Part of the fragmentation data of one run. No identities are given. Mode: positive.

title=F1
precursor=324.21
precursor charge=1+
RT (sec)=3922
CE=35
306.26 / 11
268.11 / 999
212.10 / 33

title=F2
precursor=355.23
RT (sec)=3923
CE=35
338.28 / 30
337.20 / 999
331.64 / 33
327.19 / 27
319.28 / 54
314.39 / 14
313.70 / 301
311.28 / 26
310.28 / 12
309.18 / 27
267.00 / 50
261.46 / 21
255.23 / 33
225.23 / 17
215.22 / 14
171.07 / 24
159.09 / 15
133.14 / 12

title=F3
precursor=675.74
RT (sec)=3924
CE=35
657.43 / 999
644.21 / 458
642.36 / 564
640.25 / 140
638.94 / 205
637.07 / 158
622.66 / 166
621.18 / 291
613.54 / 146
588.98 / 176
531.12 / 230
527.24 / 289
515.43 / 256
471.08 / 346
433.79 / 381
427.27 / 243
400.29 / 211
376.33 / 194

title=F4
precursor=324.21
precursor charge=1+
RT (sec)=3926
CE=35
306.21 / 11
268.10 / 999
212.07 / 36

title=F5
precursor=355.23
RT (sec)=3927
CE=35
337.18 / 999
331.95 / 14
331.20 / 18
319.35 / 25
313.76 / 224
311.26 / 19
309.21 / 17
292.94 / 13
283.24 / 19
281.00 / 17
267.04 / 21
255.26 / 14
253.17 / 15
243.03 / 13
217.05 / 16
209.06 / 19
146.97 / 24
144.08 / 18

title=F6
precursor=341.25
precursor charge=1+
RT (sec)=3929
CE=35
341.23 / 13
323.20 / 999
305.34 / 39
299.23 / 19
283.12 / 11
259.25 / 11
247.16 / 54
208.96 / 11
183.08 / 13
175.08 / 16
160.82 / 20
156.77 / 12
147.01 / 27
135.02 / 48
120.97 / 30
109.00 / 18

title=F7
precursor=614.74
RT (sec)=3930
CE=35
596.99 / 999
596.05 / 708
590.95 / 232
578.41 / 259
575.94 / 576
573.49 / 252
547.20 / 305
529.41 / 202
528.35 / 264
516.11 / 371
485.36 / 277
475.39 / 243
461.40 / 237
423.32 / 289
409.21 / 337
319.18 / 321
311.12 / 528
258.07 / 370

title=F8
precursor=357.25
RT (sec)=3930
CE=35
348.43 / 17
339.29 / 999
321.23 / 81
315.81 / 15
283.13 / 27
263.22 / 25
245.15 / 18
229.20 / 12
213.18 / 21
209.17 / 22
174.96 / 13

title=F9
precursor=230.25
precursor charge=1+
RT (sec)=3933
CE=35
213.04 / 33
212.14 / 999
202.24 / 15
194.01 / 63
182.00 / 30
96.97 / 17
84.83 / 12
70.93 / 16

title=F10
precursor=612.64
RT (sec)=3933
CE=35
597.70 / 397
595.49 / 999
594.37 / 453
592.60 / 498
585.28 / 356
577.09 / 168
575.32 / 224
563.94 / 519
552.54 / 175
525.58 / 212
499.21 / 260
488.25 / 275
479.68 / 467
434.21 / 289
421.21 / 189
361.14 / 218
357.14 / 174
282.50 / 235

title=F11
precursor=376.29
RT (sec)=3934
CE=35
359.15 / 894
358.19 / 999
355.31 / 168
345.55 / 155
341.24 / 334
340.41 / 226
334.93 / 235
333.33 / 136
327.44 / 361
326.83 / 213
320.22 / 138
295.06 / 125
291.06 / 141
251.44 / 100
236.30 / 136
183.15 / 126
157.00 / 103
138.86 / 158

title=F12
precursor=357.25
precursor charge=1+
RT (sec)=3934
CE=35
347.50 / 11
339.95 / 10
339.21 / 999
321.20 / 93
315.77 / 62
298.87 / 13
297.21 / 21
283.09 / 12
275.18 / 12
269.06 / 25
265.01 / 11
263.20 / 11
245.37 / 17
244.11 / 11
215.09 / 16
209.16 / 12
200.99 / 12
122.89 / 14

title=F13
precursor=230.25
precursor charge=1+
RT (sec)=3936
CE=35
212.96 / 17
212.14 / 999
202.03 / 16
194.07 / 56
188.98 / 19
182.01 / 17
85.95 / 13
84.91 / 11
82.95 / 13
71.84 / 11
70.88 / 11

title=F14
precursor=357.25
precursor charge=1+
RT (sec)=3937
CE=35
339.15 / 999
325.45 / 10
321.26 / 125
316.01 / 26
298.78 / 12
297.15 / 14
283.21 / 11
269.09 / 12
263.32 / 15
245.17 / 30
189.21 / 12
137.14 / 11
135.09 / 11

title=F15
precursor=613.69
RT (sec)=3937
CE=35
596.46 / 218
595.31 / 999
593.18 / 338
590.29 / 173
572.13 / 239
568.19 / 174
567.28 / 561
551.77 / 174
516.40 / 212
515.11 / 281
477.27 / 298
439.28 / 211
429.40 / 176
362.28 / 180
355.26 / 169
353.25 / 192
309.04 / 274
212.95 / 224

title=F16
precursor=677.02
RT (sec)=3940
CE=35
660.50 / 728
659.41 / 999
658.59 / 460
657.98 / 995
647.85 / 401
644.27 / 367
641.01 / 332
633.50 / 366
588.15 / 214
576.83 / 187
574.99 / 301
573.96 / 339
556.53 / 264
487.19 / 395
461.05 / 215
385.27 / 548
343.14 / 274
309.07 / 210

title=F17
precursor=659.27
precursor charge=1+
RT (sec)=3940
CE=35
651.04 / 21
642.11 / 11
641.23 / 50
631.79 / 20
631.05 / 14
627.12 / 999
613.17 / 15
610.37 / 21
599.34 / 48
583.19 / 111
523.28 / 14
506.38 / 13
494.22 / 25
422.88 / 21
341.33 / 17
303.26 / 70
285.10 / 24
203.98 / 11

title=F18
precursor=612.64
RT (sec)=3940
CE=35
595.35 / 633
594.44 / 999
592.51 / 490
577.25 / 307
568.51 / 786
567.63 / 342
566.74 / 905
558.98 / 306
554.24 / 255
550.40 / 423
548.97 / 452
535.40 / 337
509.59 / 402
450.34 / 246
438.90 / 251
353.41 / 402
337.97 / 504
287.11 / 239

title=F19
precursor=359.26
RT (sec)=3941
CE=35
341.84 / 50
341.16 / 999
330.94 / 23
328.50 / 32
325.28 / 19
323.29 / 113
317.59 / 56
315.51 / 24
313.04 / 49
296.00 / 25
277.23 / 17
275.51 / 17
270.35 / 19
265.19 / 32
251.16 / 52
247.21 / 25
219.07 / 19
205.16 / 32

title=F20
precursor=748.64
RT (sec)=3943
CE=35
730.28 / 999
728.05 / 210
712.41 / 61
702.42 / 61
645.57 / 103
636.57 / 57
586.67 / 102
560.45 / 86
557.27 / 68
464.97 / 29
419.36 / 118

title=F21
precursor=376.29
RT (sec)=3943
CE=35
359.15 / 999
357.98 / 640
347.54 / 122
344.97 / 73
341.05 / 458
334.87 / 185
331.17 / 133
330.21 / 129
327.08 / 208
312.66 / 131
291.48 / 74
258.30 / 85
207.06 / 87
190.83 / 103
181.13 / 103
179.06 / 122
151.06 / 101
110.73 / 72

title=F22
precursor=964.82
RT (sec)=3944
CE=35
945.92 / 999
910.02 / 679
906.98 / 503
721.95 / 548
642.47 / 310
482.44 / 514

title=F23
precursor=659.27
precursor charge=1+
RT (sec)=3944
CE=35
650.44 / 26
641.27 / 145
627.14 / 999
599.17 / 21
585.08 / 11
583.36 / 71
570.03 / 17
568.43 / 21
502.13 / 13
493.86 / 45
464.41 / 14
385.34 / 13
303.14 / 20
301.35 / 17
274.28 / 12
245.16 / 14

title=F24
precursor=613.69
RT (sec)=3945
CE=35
602.00 / 228
596.45 / 364
595.26 / 673
581.96 / 341
576.52 / 584
565.88 / 307
555.30 / 210
553.67 / 276
547.31 / 249
529.78 / 602
505.14 / 241
496.78 / 199
483.40 / 999
455.13 / 824
441.33 / 248
411.03 / 317
353.10 / 268
351.28 / 326

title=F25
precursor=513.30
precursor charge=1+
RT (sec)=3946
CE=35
496.40 / 513
495.33 / 999
488.60 / 142
459.43 / 206
454.07 / 309
453.06 / 165
423.31 / 134
421.34 / 115
392.14 / 127
384.08 / 134
351.27 / 986
342.81 / 116
324.27 / 123
279.21 / 256
264.11 / 120
252.93 / 112
237.14 / 113
221.02 / 123

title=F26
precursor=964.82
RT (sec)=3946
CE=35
910.05 / 380
784.08 / 732
583.97 / 999

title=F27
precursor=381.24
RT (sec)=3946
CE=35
364.26 / 154
363.26 / 758
347.33 / 32
340.26 / 56
334.89 / 20
322.69 / 29
321.20 / 98
309.22 / 32
308.37 / 69
307.25 / 19
285.10 / 21
265.00 / 22
262.31 / 999
257.12 / 21
237.14 / 22
235.14 / 30
209.07 / 25
195.33 / 23

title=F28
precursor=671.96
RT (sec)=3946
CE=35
663.13 / 579
660.71 / 900
655.24 / 513
653.87 / 999
644.31 / 523
635.90 / 532
613.12 / 289
607.91 / 371
591.53 / 328
579.51 / 348
577.98 / 380
549.34 / 378
543.34 / 329
525.33 / 370
491.26 / 320
381.05 / 570
280.33 / 451
275.40 / 311

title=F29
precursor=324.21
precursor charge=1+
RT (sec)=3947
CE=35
268.10 / 999
212.03 / 35

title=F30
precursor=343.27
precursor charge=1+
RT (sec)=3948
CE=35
325.21 / 999
307.28 / 38
240.26 / 12

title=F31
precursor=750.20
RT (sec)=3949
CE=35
740.48 / 539
730.99 / 999
728.10 / 262
713.31 / 182
711.04 / 102
692.30 / 336
649.29 / 340
644.46 / 89
610.18 / 197
551.25 / 196
521.12 / 398
515.55 / 182
492.33 / 194
469.15 / 103
453.14 / 156
391.49 / 189
385.50 / 137
283.17 / 66

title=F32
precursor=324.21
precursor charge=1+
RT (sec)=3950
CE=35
268.14 / 999
212.03 / 29

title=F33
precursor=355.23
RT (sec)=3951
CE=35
337.89 / 23
337.15 / 999
331.73 / 42
327.16 / 23
323.28 / 20
319.22 / 45
313.83 / 268
313.11 / 19
295.31 / 45
266.95 / 29
265.18 / 22
261.29 / 19
255.11 / 19
243.07 / 48
224.98 / 19
201.06 / 31
196.99 / 21
144.95 / 22

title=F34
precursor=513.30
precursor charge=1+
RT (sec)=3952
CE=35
496.00 / 236
495.11 / 675
482.35 / 149
477.45 / 706
467.69 / 114
431.12 / 99
407.48 / 113
398.99 / 229
392.90 / 180
367.27 / 164
351.26 / 999
350.19 / 203
342.20 / 207
307.11 / 150
267.25 / 198
221.14 / 141
218.07 / 143
211.21 / 126

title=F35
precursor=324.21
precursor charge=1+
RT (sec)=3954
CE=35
306.14 / 11
268.09 / 999
212.01 / 32

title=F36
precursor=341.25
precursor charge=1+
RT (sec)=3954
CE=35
325.21 / 999
307.24 / 27
269.19 / 12
247.20 / 14
240.28 / 193

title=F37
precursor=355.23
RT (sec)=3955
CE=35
337.19 / 999
331.18 / 31
319.30 / 63
313.74 / 278
297.08 / 23
295.19 / 27
281.28 / 21
274.45 / 16
267.10 / 24
261.17 / 24
243.20 / 15
237.01 / 15
235.19 / 14
211.18 / 16
187.18 / 14
171.13 / 15
147.18 / 19
104.86 / 15

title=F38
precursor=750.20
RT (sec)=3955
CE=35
733.22 / 368
732.15 / 999
731.20 / 483
718.43 / 219
712.37 / 248
705.52 / 140
692.71 / 99
687.47 / 230
674.75 / 406
650.43 / 133
639.49 / 175
536.99 / 290
506.11 / 126
505.12 / 133
465.27 / 198
382.33 / 226
376.76 / 166
283.42 / 93

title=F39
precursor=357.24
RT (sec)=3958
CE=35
347.82 / 14
339.19 / 999
321.22 / 92
315.98 / 24
311.10 / 11
297.26 / 17
283.25 / 19
245.21 / 20
243.21 / 24
241.08 / 18
226.84 / 11
225.09 / 11

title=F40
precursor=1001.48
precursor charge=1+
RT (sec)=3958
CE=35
955.36 / 999
918.87 / 954
677.36 / 255
652.37 / 503
589.35 / 354

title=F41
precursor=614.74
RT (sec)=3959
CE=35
597.85 / 905
596.84 / 999
583.24 / 534
582.05 / 501
579.18 / 373
578.57 / 536
573.96 / 739
571.38 / 354
569.96 / 730
554.51 / 958
529.28 / 569
470.47 / 678
443.24 / 372
385.77 / 383
381.24 / 836
372.26 / 415
362.64 / 681
172.99 / 674

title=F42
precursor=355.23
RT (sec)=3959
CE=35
337.24 / 999
332.02 / 37
331.21 / 26
327.33 / 19
319.24 / 33
313.77 / 209
311.13 / 14
308.76 / 13
301.25 / 11
283.12 / 12
267.14 / 13
264.89 / 18
261.15 / 12
255.26 / 16
243.05 / 24
188.87 / 15
180.95 / 12
145.28 / 19

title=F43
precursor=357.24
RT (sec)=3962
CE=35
339.17 / 999
321.18 / 72
315.85 / 33
311.41 / 13
297.34 / 12
294.17 / 13
283.08 / 33
269.00 / 14
263.12 / 18
245.24 / 25
227.22 / 11
175.14 / 14
161.01 / 11
149.05 / 11
147.00 / 13

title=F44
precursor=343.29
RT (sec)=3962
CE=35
325.19 / 999
307.24 / 43
247.19 / 15
240.18 / 747

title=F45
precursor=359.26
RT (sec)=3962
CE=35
342.28 / 52
341.18 / 999
327.92 / 47
323.20 / 105
318.03 / 40
313.34 / 25
312.32 / 28
299.31 / 31
275.93 / 32
271.06 / 36
268.75 / 28
265.10 / 37
251.31 / 78
247.12 / 25
196.59 / 42
195.03 / 32
163.02 / 25
122.96 / 31

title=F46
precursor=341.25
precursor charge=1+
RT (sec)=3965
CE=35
341.06 / 18
323.24 / 999
305.39 / 22
294.98 / 14
247.26 / 53
230.79 / 13
217.10 / 29
204.66 / 15
191.03 / 15
188.97 / 16
187.14 / 16
175.06 / 26
160.98 / 32
149.08 / 47
146.90 / 31
134.92 / 58
120.92 / 41
108.88 / 14

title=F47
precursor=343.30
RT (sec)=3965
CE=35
325.32 / 989
307.28 / 37
302.17 / 10
240.27 / 999
123.05 / 11

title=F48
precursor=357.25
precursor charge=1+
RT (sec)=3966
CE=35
339.21 / 999
334.35 / 12
329.41 / 12
321.20 / 98
315.93 / 20
283.27 / 24
268.98 / 14
245.15 / 45
241.03 / 11
227.15 / 11
213.23 / 20
203.14 / 10

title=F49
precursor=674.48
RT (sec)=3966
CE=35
659.48 / 189
658.83 / 343
656.35 / 609
655.65 / 436
638.35 / 288
637.25 / 340
629.13 / 304
627.69 / 234
616.54 / 195
605.32 / 207
592.15 / 364
565.22 / 335
557.29 / 189
527.11 / 999
510.47 / 370
462.03 / 407
372.23 / 223
285.21 / 290

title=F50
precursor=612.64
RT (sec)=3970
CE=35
596.24 / 364
595.39 / 351
594.43 / 999
589.45 / 442
583.01 / 256
576.13 / 255
571.90 / 296
565.04 / 320
533.12 / 373
527.37 / 261
525.37 / 204
523.23 / 282
510.39 / 295
493.44 / 288
453.43 / 263
412.88 / 252
310.22 / 415
280.23 / 376

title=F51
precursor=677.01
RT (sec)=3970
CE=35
659.20 / 475
658.20 / 485
649.60 / 999
647.43 / 225
641.25 / 211
627.19 / 391
619.40 / 252
598.94 / 275
573.28 / 343
516.74 / 193
496.55 / 186
461.96 / 152
447.03 / 252
428.12 / 190
424.14 / 151
377.18 / 179
306.87 / 158
229.03 / 162

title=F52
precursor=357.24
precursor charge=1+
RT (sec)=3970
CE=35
342.15 / 35
341.19 / 999
338.66 / 29
323.33 / 197
317.23 / 36
312.97 / 23
310.25 / 73
283.24 / 35
276.16 / 22
270.81 / 61
265.22 / 59
254.98 / 52
251.12 / 102
235.25 / 23
227.23 / 22
197.12 / 21
149.08 / 34
120.92 / 27

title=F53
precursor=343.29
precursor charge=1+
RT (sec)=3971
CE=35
325.18 / 999
307.23 / 45
269.14 / 14
240.16 / 770
123.01 / 10

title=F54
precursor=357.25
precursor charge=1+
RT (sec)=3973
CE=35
350.21 / 26
341.17 / 999
338.11 / 21
323.31 / 178
318.19 / 39
295.31 / 21
285.24 / 32
274.97 / 17
271.03 / 36
265.27 / 29
260.79 / 16
255.03 / 33
251.17 / 52
247.27 / 30
229.17 / 17
192.50 / 20
147.07 / 23
134.96 / 16

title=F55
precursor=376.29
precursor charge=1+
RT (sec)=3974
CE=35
367.14 / 330
359.32 / 999
358.22 / 960
348.09 / 171
344.89 / 112
341.31 / 948
340.20 / 120
335.05 / 210
327.09 / 434
312.98 / 199
308.31 / 106
295.45 / 215
286.18 / 128
231.02 / 112
213.07 / 120
210.89 / 180
195.14 / 160
179.13 / 212

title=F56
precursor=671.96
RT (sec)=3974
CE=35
655.29 / 330
654.06 / 839
653.21 / 999
644.32 / 712
635.57 / 661
630.82 / 347
597.51 / 398
596.03 / 834
581.41 / 481
573.19 / 577
551.08 / 503
463.11 / 410
445.24 / 345
380.92 / 799
377.23 / 478
353.03 / 401
337.12 / 453
295.24 / 344

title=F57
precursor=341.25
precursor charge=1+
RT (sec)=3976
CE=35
325.21 / 999
307.17 / 39
297.19 / 10
283.31 / 11
255.11 / 11
240.26 / 411

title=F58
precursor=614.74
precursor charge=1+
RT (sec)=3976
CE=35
597.23 / 543
596.20 / 999
586.13 / 282
584.70 / 304
579.43 / 276
576.02 / 298
559.98 / 254
554.16 / 308
544.94 / 493
516.05 / 242
497.22 / 354
484.27 / 461
467.45 / 472
442.39 / 772
381.02 / 373
379.22 / 767
341.53 / 555
252.18 / 320

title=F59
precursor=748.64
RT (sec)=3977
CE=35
730.29 / 999
698.35 / 130
675.04 / 315
665.52 / 175
659.34 / 450
654.29 / 156
640.18 / 590
596.99 / 192
539.95 / 316
533.20 / 331
511.71 / 183
509.22 / 109
481.10 / 130
459.18 / 235
445.21 / 104
440.34 / 200
436.13 / 391
433.47 / 224

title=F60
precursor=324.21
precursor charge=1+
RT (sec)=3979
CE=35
306.03 / 14
268.18 / 999
212.10 / 36

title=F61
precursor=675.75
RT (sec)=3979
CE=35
657.19 / 812
643.22 / 999
642.32 / 229
641.19 / 220
640.18 / 316
639.22 / 224
625.29 / 505
617.03 / 230
615.23 / 160
609.18 / 331
599.32 / 279
590.45 / 147
573.31 / 153
557.24 / 203
530.63 / 167
515.78 / 218
489.07 / 153
417.09 / 192

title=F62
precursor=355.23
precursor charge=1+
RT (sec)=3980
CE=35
337.21 / 999
331.64 / 40
327.15 / 52
319.54 / 27
318.89 / 22
313.86 / 372
297.06 / 23
295.07 / 17
267.03 / 25
261.19 / 18
255.28 / 13
243.28 / 17
225.11 / 15
211.13 / 15
200.11 / 12
187.32 / 16
171.01 / 14
132.99 / 17

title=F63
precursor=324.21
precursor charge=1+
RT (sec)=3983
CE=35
268.10 / 999
212.01 / 32

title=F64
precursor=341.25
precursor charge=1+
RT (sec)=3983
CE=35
325.22 / 999
307.24 / 40
297.07 / 10
269.10 / 10
247.29 / 15
240.27 / 102
170.92 / 11

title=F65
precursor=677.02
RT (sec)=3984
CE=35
668.86 / 97
659.34 / 100
658.49 / 999
644.52 / 138
641.86 / 129
640.90 / 171
632.56 / 144
630.17 / 104
590.14 / 339
581.75 / 127
560.90 / 145
397.13 / 90
341.11 / 88
325.17 / 101
250.16 / 237
235.33 / 121
229.90 / 167
215.09 / 88

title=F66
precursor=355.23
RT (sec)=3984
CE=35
338.29 / 16
337.18 / 999
331.57 / 55
327.05 / 55
319.28 / 51
313.83 / 299
309.06 / 29
297.06 / 26
295.36 / 16
275.19 / 20
267.11 / 25
261.17 / 19
255.10 / 15
243.28 / 22
240.96 / 23
225.19 / 20
215.07 / 16
195.12 / 21

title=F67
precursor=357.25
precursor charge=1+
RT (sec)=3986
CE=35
339.17 / 999
321.24 / 82
315.91 / 40
313.19 / 12
303.35 / 15
297.18 / 23
295.36 / 14
283.39 / 25
269.02 / 15
263.25 / 34
245.02 / 32
226.96 / 13
168.94 / 11
118.97 / 13

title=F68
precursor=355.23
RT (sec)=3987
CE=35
337.25 / 999
331.75 / 24
327.35 / 30
319.22 / 70
314.47 / 14
313.84 / 274
313.19 / 33
309.23 / 13
299.14 / 14
297.24 / 24
295.18 / 32
266.99 / 18
261.20 / 27
243.25 / 28
197.04 / 14
194.99 / 21
193.15 / 15
184.69 / 13

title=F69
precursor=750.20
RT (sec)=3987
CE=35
732.42 / 552
731.47 / 999
721.34 / 183
703.89 / 125
690.62 / 719
686.99 / 358
661.17 / 335
659.08 / 129
653.18 / 370
581.42 / 184
569.42 / 176
560.75 / 958
559.26 / 184
462.28 / 150
445.77 / 185
442.44 / 520
354.04 / 233
265.21 / 128

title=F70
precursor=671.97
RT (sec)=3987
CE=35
656.37 / 232
653.34 / 999
635.42 / 173
634.02 / 279
585.84 / 203
573.77 / 206
558.47 / 195
557.45 / 314
492.43 / 212
473.47 / 185
453.42 / 113
442.26 / 157
423.61 / 158
378.65 / 169
345.92 / 322
313.35 / 262
311.96 / 155
194.85 / 175

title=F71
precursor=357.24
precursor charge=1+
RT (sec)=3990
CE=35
339.26 / 999
321.16 / 78
315.67 / 18
312.13 / 13
296.79 / 15
283.14 / 18
263.19 / 22
253.06 / 16
245.22 / 34
241.05 / 13
197.10 / 21

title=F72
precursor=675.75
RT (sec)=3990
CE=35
675.59 / 381
657.97 / 498
657.33 / 999
641.22 / 663
639.70 / 245
639.06 / 386
632.14 / 121
631.22 / 162
621.41 / 454
599.52 / 262
554.67 / 176
451.65 / 107
385.26 / 229
381.58 / 122
315.00 / 296
270.91 / 272
267.07 / 197
255.14 / 147

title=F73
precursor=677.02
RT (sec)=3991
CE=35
676.85 / 256
668.56 / 303
658.99 / 441
657.50 / 802
644.68 / 331
633.41 / 247
622.09 / 216
619.10 / 380
598.50 / 346
597.04 / 385
563.34 / 379
542.58 / 217
532.04 / 277
444.69 / 207
413.82 / 999
347.02 / 416
341.45 / 205
255.82 / 310

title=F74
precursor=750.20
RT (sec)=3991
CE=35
732.69 / 159
714.40 / 756
711.78 / 315
704.24 / 309
691.72 / 999
688.31 / 614
672.26 / 234
655.24 / 332
649.11 / 138
638.62 / 169
620.21 / 191
558.31 / 443
533.24 / 255
491.47 / 242
475.63 / 572
442.34 / 369
416.29 / 148
379.47 / 137

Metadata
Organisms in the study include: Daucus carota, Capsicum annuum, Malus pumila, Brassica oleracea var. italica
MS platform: LTQ-FT (Thermo Fisher Scientific)
Sample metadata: organism: Cucurbita maxima; tissue: fruit; isolate: KDRI2022_SE62_KP014
Data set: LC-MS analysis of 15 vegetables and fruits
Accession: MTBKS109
